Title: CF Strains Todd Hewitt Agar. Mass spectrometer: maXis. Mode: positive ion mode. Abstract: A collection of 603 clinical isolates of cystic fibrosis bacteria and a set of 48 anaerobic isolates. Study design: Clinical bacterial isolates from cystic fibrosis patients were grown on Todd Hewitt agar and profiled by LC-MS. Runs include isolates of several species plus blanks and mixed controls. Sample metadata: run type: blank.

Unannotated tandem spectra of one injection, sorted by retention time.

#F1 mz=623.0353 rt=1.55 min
549.804 999
443.850 769
400.945 743
229.990 730
361.307 730
402.810 717
474.855 717
252.938 679
480.072 679
420.841 666
477.992 666
419.004 653
512.759 640
177.015 628
206.968 628
356.771 615
209.952 564
300.893 564
193.160 551
413.250 551
558.034 551
380.943 525

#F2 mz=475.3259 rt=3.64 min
475.324 999
131.003 167
214.993 155
244.038 155
294.953 155
184.994 146
309.005 142
329.111 135
255.912 133
232.959 130
305.990 130
176.941 128
301.017 128
191.036 123
149.008 121
337.363 121
313.005 119
470.986 119
365.159 117
261.925 114
292.905 112
331.956 101

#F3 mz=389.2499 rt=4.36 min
389.249 999
149.021 566
131.005 231
146.007 160
149.044 153
158.998 142
387.231 133
148.116 131
190.978 129
296.882 122
99.042 120
157.024 120
121.026 115
232.967 115
188.980 113
83.048 107
184.949 104
203.013 102
162.996 100
195.060 100
167.035 98
254.959 98

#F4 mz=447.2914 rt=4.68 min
447.293 999
157.011 122
213.118 107
131.031 106
328.928 106
167.023 100
162.063 97
310.969 95
254.969 92
191.058 91
276.988 91
281.969 85
313.203 80
376.005 80
291.193 77
245.996 76
278.963 74
288.952 74
332.152 73
131.002 71
135.002 71
149.021 68

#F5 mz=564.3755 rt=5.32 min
564.381 999
398.861 440
192.018 419
313.670 419
381.090 419
211.004 379
560.200 379
282.974 373
240.903 366
410.047 360
469.334 360
516.262 340
255.048 326
366.913 326
354.907 306
549.678 300
227.008 293
454.052 293
521.211 293
253.026 286
382.224 286
321.168 280

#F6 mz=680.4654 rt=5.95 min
680.462 999
385.407 415
581.742 342
480.930 305
175.034 289
371.026 289
227.179 279
555.253 279
385.192 273
98.021 268
636.903 263
361.061 258
376.803 258
427.018 258
452.850 252
540.960 252
450.830 247
669.529 242
237.049 231
354.930 231
537.991 231
131.074 226

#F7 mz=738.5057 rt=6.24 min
738.501 999
355.220 303
482.369 303
593.063 303
176.885 294
553.932 289
504.045 285
346.942 275
644.016 275
314.237 271
573.014 266
643.976 257
577.520 252
623.101 252
657.133 252
499.498 247
171.143 243
272.164 243
493.969 243
592.420 243
626.042 238
439.192 233

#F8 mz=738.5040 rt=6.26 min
738.501 999
570.419 381
497.138 375
323.252 362
315.942 350
412.878 350
120.075 331
461.713 325
482.868 325
676.977 318
456.928 306
534.929 306
536.392 306
648.226 306
287.082 293
696.980 287
485.024 275
485.361 275
565.509 275
332.978 268
405.891 262
413.262 262

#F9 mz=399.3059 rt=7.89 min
399.309 999
198.232 138
283.267 131
206.915 90
313.210 90
199.098 89
108.031 80
311.281 75
231.122 70
381.669 70
175.142 68
338.306 63
301.086 61
296.290 58
394.949 49
233.242 46

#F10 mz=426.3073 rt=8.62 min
123.117 999
371.158 838
423.353 677
299.257 669
155.017 661
137.131 576
301.119 559
129.102 550
224.104 525
300.976 525
328.290 525
164.803 508
196.983 508
319.304 491
283.119 483
200.861 474
385.255 466
221.150 457
375.158 457
149.156 449
327.288 449
101.108 432

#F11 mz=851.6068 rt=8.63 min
551.498 999
851.595 402
552.506 259
734.471 221
419.045 181
301.119 174
256.870 167
781.590 167
437.183 162
129.102 146
211.210 143
282.824 143
549.486 136
808.014 132
274.968 127
439.743 127
509.008 127
550.513 125
313.269 122
735.467 122
525.200 120
286.056 118

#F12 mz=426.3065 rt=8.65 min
327.286 999
299.258 875
301.118 482
389.296 358
111.090 338
263.118 328
138.103 308
237.242 308
318.385 303
84.080 293
111.123 288
283.107 278
204.964 273
266.070 273
367.359 263
311.285 258
79.872 253
410.096 253
85.104 248
109.100 243
298.690 243
102.112 234

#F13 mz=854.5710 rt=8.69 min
551.501 999
552.500 330
851.602 183
852.529 148
314.276 127
551.585 125
551.621 125
323.102 119
851.546 117
374.380 113
549.501 113
280.878 111
409.339 110
240.924 108
551.311 108
850.974 108
442.009 106
816.046 106
398.988 104
276.802 102
836.601 102
226.940 100

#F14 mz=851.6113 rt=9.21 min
551.500 999
552.506 458
301.111 271
851.613 248
139.894 138
71.882 125
123.115 125
316.914 121
465.354 121
239.233 114
382.306 114
458.016 114
391.680 112
199.132 108
483.374 105
545.347 105
734.518 105
129.103 103
627.396 103
493.033 101
177.134 99
342.112 99

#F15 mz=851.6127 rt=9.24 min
551.499 999
552.504 476
301.118 261
851.614 240
268.050 150
763.538 130
304.080 126
400.280 126
286.069 124
551.683 114
552.138 114
799.126 114
499.041 112
553.338 112
847.636 110
117.087 108
328.300 108
836.589 104
300.806 102
578.514 102
283.097 100
151.146 94

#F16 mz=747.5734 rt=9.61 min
747.570 999
195.006 294
620.922 197
607.384 181
745.562 134
284.817 123
524.332 116
551.335 113
175.133 108
389.375 105
419.351 105
139.082 97
207.107 97
241.095 97
744.392 97
578.401 94
184.892 92
239.228 91
167.033 84
714.440 84
283.256 82
337.105 82

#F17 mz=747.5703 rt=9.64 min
747.570 999
195.003 281
117.090 249
120.094 203
633.425 176
186.124 171
159.138 160
693.469 160
176.997 155
184.075 155
227.255 155
263.163 153
635.450 149
415.176 146
175.129 144
233.183 144
330.318 144
337.098 144
426.977 142
576.280 140
635.560 137
293.236 135

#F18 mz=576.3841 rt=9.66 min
576.381 999
166.086 412
380.788 289
557.457 254
135.106 250
573.322 238
210.119 235
448.032 225
221.135 219
118.089 212
268.221 212
573.445 206
255.150 200
574.410 197
265.166 193
305.160 187
573.415 187
574.468 187
329.245 184
471.323 181
322.820 178
407.311 174

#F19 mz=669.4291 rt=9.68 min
669.427 999
203.127 241
227.126 184
87.046 174
349.256 145
229.142 114
399.238 112
200.120 107
667.441 107
262.869 103
483.366 103
387.200 100
666.954 100
319.211 98
442.339 98
135.115 93
145.086 92
346.228 89
653.144 89
287.685 84
289.184 84
415.237 84

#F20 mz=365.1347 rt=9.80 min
183.188 999
107.084 445
284.300 404
349.307 404
159.060 397
221.040 397
220.107 390
301.824 390
184.169 383
259.003 376
144.098 329
229.158 322
317.212 322
350.323 274
143.943 267
346.028 260
289.144 240
363.168 240
288.137 233
321.225 205

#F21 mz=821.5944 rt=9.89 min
821.596 999
818.631 161
286.187 148
760.481 148
487.114 136
203.180 134
770.850 131
361.182 129
707.531 129
67.946 127
318.282 127
287.692 125
529.051 125
316.111 123
563.376 121
242.290 119
516.267 119
173.159 117
419.325 117
133.085 113
634.352 113
268.823 111

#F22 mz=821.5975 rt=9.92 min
821.596 999
818.649 442
336.143 142
175.135 138
342.230 134
819.647 134
318.135 125
185.123 121
707.548 121
275.144 119
334.122 119
87.044 117
233.173 115
287.187 115
290.140 111
640.194 111
475.106 110
800.629 110
179.071 108
117.089 106
292.157 106
285.807 102

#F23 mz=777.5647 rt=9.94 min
777.573 999
173.115 134
178.141 134
204.134 124
430.286 122
215.070 120
206.141 117
631.402 117
215.147 113
389.254 112
616.056 112
177.109 108
211.982 108
608.451 108
703.451 108
291.221 107
537.231 103
186.126 101
87.048 100
395.383 100
131.036 98
563.366 98

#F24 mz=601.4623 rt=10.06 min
601.462 999
181.189 85
132.103 75
455.337 74
117.087 70
89.057 68
555.346 68
505.331 67
353.811 65
135.021 64
377.205 62
439.245 61
251.129 58
291.230 58
329.237 56
403.328 55
345.041 54
500.601 54
598.371 54
146.911 52
530.941 50
574.881 49

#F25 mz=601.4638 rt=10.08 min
601.461 999
397.207 93
181.952 92
176.056 86
585.414 84
347.697 82
427.329 82
599.393 82
320.306 81
567.431 81
118.085 75
419.186 75
564.542 74
372.174 73
430.994 73
517.315 70
430.388 69
598.590 69
449.264 67
224.172 66
458.927 66
391.294 64

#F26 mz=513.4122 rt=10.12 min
513.413 999
278.153 59
128.173 50
139.115 50
256.259 49
281.025 48
273.123 46
226.967 46
357.316 46
121.103 45
119.092 43
172.111 43
193.169 43
475.449 43
511.347 43
175.045 42
282.173 42
82.943 42
255.255 42
471.109 42
473.107 42
354.339 40

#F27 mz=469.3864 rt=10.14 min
469.385 999
421.278 75
183.127 71
242.955 67
270.100 64
198.969 59
355.072 59
203.087 55
222.945 55
286.029 54
167.102 53
172.133 53
213.266 49
467.216 47
337.090 47
199.980 46
467.309 45
184.892 44
262.283 44
466.347 44
430.290 43
269.306 42

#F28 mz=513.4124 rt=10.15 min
513.411 999
256.268 99
363.783 95
173.141 91
140.957 81
490.024 80
161.015 78
222.224 76
184.896 73
313.305 73
345.234 71
347.317 65
185.886 63
363.286 63
397.795 63
285.294 60
303.097 57
257.269 56
368.347 56
393.307 55
357.147 54
358.979 54

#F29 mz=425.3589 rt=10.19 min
425.360 999
135.025 143
409.347 137
286.833 128
423.349 128
95.084 122
184.890 122
125.137 118
53.905 111
324.315 111
405.263 109
423.316 109
389.198 103
422.086 98
153.127 96
363.236 94
167.107 92
68.015 88
343.043 88
322.284 86
367.355 86
195.116 83

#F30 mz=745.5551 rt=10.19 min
745.550 999
195.004 458
634.437 322
242.286 225
176.070 214
635.453 207
255.167 199
215.148 188
577.712 186
291.216 183
743.466 180
186.130 175
231.173 175
365.141 175
663.448 175
452.279 173
177.121 170
351.228 167
222.016 165
81.072 162
627.556 162
393.319 160

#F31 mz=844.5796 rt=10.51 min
842.661 999
233.179 985
844.584 906
175.138 821
186.120 821
117.093 735
215.148 649
273.186 592
425.265 549
244.165 521
89.057 514
217.174 514
637.044 514
795.546 514
419.281 500
229.140 492
809.138 492
203.132 464
345.211 457
445.267 457
812.099 450
302.716 442

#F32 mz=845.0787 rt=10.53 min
175.133 999
845.073 910
244.166 807
117.091 718
233.181 582
303.215 582
842.658 554
201.123 534
302.208 534
159.073 493
365.266 493
369.756 493
543.025 493
216.150 486
87.044 465
291.220 452
215.145 445
186.122 431
511.167 431
837.246 417
237.990 411
273.189 397

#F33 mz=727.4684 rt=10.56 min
589.518 999
590.527 302
685.435 275
686.437 233
727.467 216
587.555 173
176.143 156
354.908 148
586.496 144
689.453 144
120.972 139
186.125 135
687.442 135
229.146 133
589.603 131
159.106 129
664.457 127
704.009 127
659.271 125
164.012 123
117.094 121
171.114 121

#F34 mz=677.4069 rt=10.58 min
677.410 999
674.557 303
385.185 223
250.953 218
206.138 203
292.188 195
637.014 195
301.310 192
133.096 186
149.095 186
223.060 180
359.269 175
674.490 175
342.763 169
334.187 166
675.365 160
241.273 157
284.810 157
398.981 155
252.278 152
286.180 152
176.144 149

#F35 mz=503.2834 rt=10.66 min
503.286 999
399.240 214
501.367 183
501.433 170
458.279 162
192.054 140
312.233 132
289.223 125
337.124 125
227.198 112
287.094 108
485.262 106
315.184 104
501.261 104
162.056 101
275.135 99
353.237 99
413.247 97
356.206 95
371.169 95
175.077 91
501.191 91

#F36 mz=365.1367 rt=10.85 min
166.984 999
123.122 730
324.337 679
238.101 653
127.897 628
349.164 602
104.995 589
264.991 563
360.208 525
363.332 423
237.129 410
334.758 397
305.160 384
363.165 384
184.888 333

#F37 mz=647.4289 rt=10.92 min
647.433 999
645.493 585
244.169 241
150.897 230
233.178 227
309.366 224
424.054 220
230.041 210
337.112 210
135.032 207
177.113 207
319.856 207
332.235 204
266.132 200
327.801 200
577.245 200
243.933 197
587.534 197
645.628 190
242.284 184
483.406 184
561.327 184

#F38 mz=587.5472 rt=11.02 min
587.546 999
585.365 93
388.140 74
286.985 73
190.967 72
525.373 72
135.078 67
238.954 64
503.782 64
573.786 62
128.072 61
133.087 61
242.281 61
584.441 61
117.085 59
291.220 59
199.104 58
378.194 58
524.098 58
459.324 57
505.332 57
584.589 57

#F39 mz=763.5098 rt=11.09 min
763.513 999
761.594 548
759.574 424
760.573 371
433.944 234
258.167 194
177.135 184
157.127 167
200.118 167
336.084 167
134.864 165
279.163 162
247.836 159
625.498 159
159.139 154
215.157 152
204.129 147
477.902 147
761.532 147
229.144 145
342.709 142
532.336 137

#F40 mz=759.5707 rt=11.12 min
759.568 999
757.522 327
756.995 288
195.004 261
647.445 254
245.146 207
538.448 191
240.959 178
298.206 175
757.919 170
162.045 167
701.561 167
167.985 162
215.161 162
757.463 162
226.958 157
617.521 157
374.295 152
445.028 152
157.123 146
340.981 146
488.810 146

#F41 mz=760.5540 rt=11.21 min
756.612 999
757.505 901
669.408 796
322.224 742
215.175 733
293.205 689
758.022 672
215.137 663
229.131 654
157.127 628
206.136 628
186.123 601
293.716 592
273.198 583
481.790 583
177.117 557
345.227 557
256.160 548
672.434 539
448.318 521
570.121 521
757.576 521

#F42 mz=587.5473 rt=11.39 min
587.545 999
585.500 138
162.060 124
89.062 123
521.012 123
395.162 118
357.147 112
565.029 111
584.386 111
133.089 109
262.167 109
183.057 107
200.118 96
350.193 96
213.109 94
344.754 94
377.328 92
408.764 92
583.916 92
466.883 91
554.340 89
584.560 89

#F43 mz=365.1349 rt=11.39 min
349.323 999
183.184 820
246.146 749
319.294 738
363.153 701
185.163 678
351.884 654
164.152 642
311.148 642
363.240 606
347.179 535
158.963 523
365.137 511
161.022 488
184.210 285

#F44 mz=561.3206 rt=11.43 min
559.515 999
561.323 636
559.381 620
515.319 422
516.324 202
371.162 159
537.345 149
228.133 143
310.309 139
530.061 139
411.291 137
345.188 135
411.384 135
176.060 128
289.005 126
323.798 122
525.421 122
554.567 122
123.939 120
238.904 120
302.795 118
381.995 116

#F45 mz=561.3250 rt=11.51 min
561.328 999
559.518 952
559.384 331
134.018 153
90.978 149
237.114 149
457.278 149
222.975 135
451.223 135
385.185 129
559.816 129
149.142 127
492.267 122
559.304 120
281.285 118
401.682 115
158.022 113
161.123 113
393.402 113
280.260 111
511.500 111
197.081 109

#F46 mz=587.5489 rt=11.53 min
587.549 999
107.969 164
554.913 159
158.962 157
112.087 150
226.964 148
371.153 146
137.094 143
583.034 134
131.992 130
579.344 130
280.993 127
295.696 127
283.260 125
363.060 125
371.241 123
243.285 118
342.220 116
313.204 114
434.143 114
513.468 114
284.309 109

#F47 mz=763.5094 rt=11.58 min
763.511 999
760.575 535
761.589 486
244.169 471
226.954 414
262.174 323
759.572 304
238.150 296
223.108 292
267.171 292
237.813 289
296.198 277
500.905 273
365.229 270
329.289 258
447.288 258
273.180 251
176.067 247
184.072 243
301.166 243
533.341 239
549.862 239

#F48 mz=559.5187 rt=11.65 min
559.519 999
266.106 159
515.314 152
385.143 150
557.214 146
403.238 139
387.221 135
419.071 135
162.048 133
557.444 131
499.470 126
493.004 120
87.041 118
214.118 118
249.062 116
515.398 116
357.157 114
84.042 111
430.291 111
486.454 111
145.101 105
184.891 105

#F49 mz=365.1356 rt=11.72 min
158.960 999
256.180 646
162.048 598
227.141 588
184.169 529
349.327 519
363.172 519
201.134 421
231.134 411
69.007 382
184.896 362
218.920 343
363.108 343

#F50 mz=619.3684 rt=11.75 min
619.364 999
573.360 304
617.404 252
616.571 247
581.384 207
90.977 169
489.308 157
203.127 145
357.028 143
244.055 133
530.183 133
518.312 131
520.301 131
158.958 128
438.974 126
574.998 124
545.605 121
470.133 119
170.105 117
259.212 117
466.971 117
371.168 114

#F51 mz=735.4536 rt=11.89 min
735.446 999
226.952 312
733.531 210
371.163 183
134.018 174
253.146 170
409.753 163
149.114 161
504.451 143
141.162 140
242.287 140
346.231 136
167.984 134
460.261 134
318.867 132
164.006 129
437.220 129
200.120 127
218.923 127
416.221 127
157.123 125
417.284 125

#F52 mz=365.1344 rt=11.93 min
259.144 999
184.890 984
149.090 893
324.329 818
161.022 802
183.186 802
283.821 726
266.228 711
363.138 651
295.954 605
363.304 605
363.335 530
226.955 500
324.794 484
362.233 469
142.825 394

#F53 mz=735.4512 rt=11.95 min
735.460 999
733.539 618
164.008 459
467.200 459
74.098 385
599.496 299
265.147 295
158.119 291
631.107 282
184.071 279
411.022 270
732.544 270
413.295 266
429.342 266
624.830 266
321.272 262
282.163 258
411.224 254
87.044 250
378.786 246
533.026 246
259.903 242

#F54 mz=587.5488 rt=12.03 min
587.549 999
585.437 296
226.955 285
206.153 229
149.091 209
404.936 189
142.911 186
262.152 183
157.127 174
286.911 174
291.238 171
471.345 165
175.127 160
202.100 157
216.921 157
420.977 154
285.120 148
387.139 148
435.092 148
529.295 148
529.368 148
157.084 145

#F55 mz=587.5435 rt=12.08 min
587.548 999
585.534 291
176.065 240
371.151 219
584.566 159
423.262 154
541.487 150
585.484 146
315.186 137
434.982 126
569.218 126
503.014 124
284.833 122
526.438 120
195.124 114
585.338 111
452.295 109
565.392 109
134.020 107
453.158 105
584.386 105
317.211 103

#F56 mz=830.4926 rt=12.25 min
762.510 999
763.511 304
355.070 273
299.071 218
764.519 192
415.037 182
290.946 168
166.097 153
461.292 153
489.039 151
827.629 149
226.950 146
677.042 144
322.232 139
503.103 139
595.887 137
131.029 134
386.900 134
776.266 134
177.016 132
357.133 132
429.269 132

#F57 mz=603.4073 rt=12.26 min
603.409 999
601.541 400
601.471 205
75.001 161
439.148 161
572.384 161
442.120 149
467.201 149
402.013 144
127.113 139
231.219 139
554.903 136
107.971 134
363.173 134
425.295 132
355.077 127
332.968 124
218.994 122
246.936 122
458.295 117
389.254 112
432.980 112

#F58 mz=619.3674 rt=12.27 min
619.375 999
176.065 278
617.399 246
421.025 204
483.270 180
338.332 177
573.375 177
223.164 174
617.456 172
613.345 159
318.009 156
557.030 156
573.468 156
329.242 153
594.915 153
135.000 148
373.004 145
524.576 145
216.916 140
217.924 137
343.113 137
424.909 137

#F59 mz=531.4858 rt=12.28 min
531.486 999
308.007 136
115.072 132
135.005 130
166.853 129
463.184 127
252.881 125
200.945 123
119.088 117
168.067 117
313.213 115
331.124 111
528.510 111
355.096 107
90.981 105
461.282 103
256.950 101
89.061 99
176.066 99
175.043 97
158.960 95
399.271 95

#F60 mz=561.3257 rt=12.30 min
559.514 999
561.322 376
559.378 346
515.320 202
176.065 174
449.235 154
310.131 149
357.147 144
516.334 144
308.289 142
330.877 140
417.365 135
162.904 128
404.447 128
526.835 128
449.379 126
264.124 124
363.187 124
296.909 121
417.219 121
442.364 121
252.969 119

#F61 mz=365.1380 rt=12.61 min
297.733 999
188.962 972
305.154 810
183.189 783
324.327 702
184.173 675
226.954 661
136.102 648
245.124 648
348.152 621
363.310 580
109.102 554
162.991 554
94.995 513
200.200 513
334.145 513
162.053 486
363.181 486
249.125 459
140.959 432
363.215 419
184.885 391

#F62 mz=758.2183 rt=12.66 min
299.062 999
359.026 471
503.105 452
281.051 422
429.087 373
300.059 321
415.037 263
221.081 257
430.085 245
355.068 221
149.043 208
239.091 200
505.099 181
344.976 158
301.056 144
207.033 143
225.044 141
756.497 127
431.083 126
416.034 121
360.029 120
240.091 108

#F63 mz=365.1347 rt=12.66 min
105.037 999
90.975 893
240.128 879
255.177 826
305.176 786
365.131 733
162.057 679
339.161 653
179.033 613
325.220 613
231.093 586
226.957 559
246.151 519
363.318 519
363.156 480
200.010 453
243.057 426
350.322 360
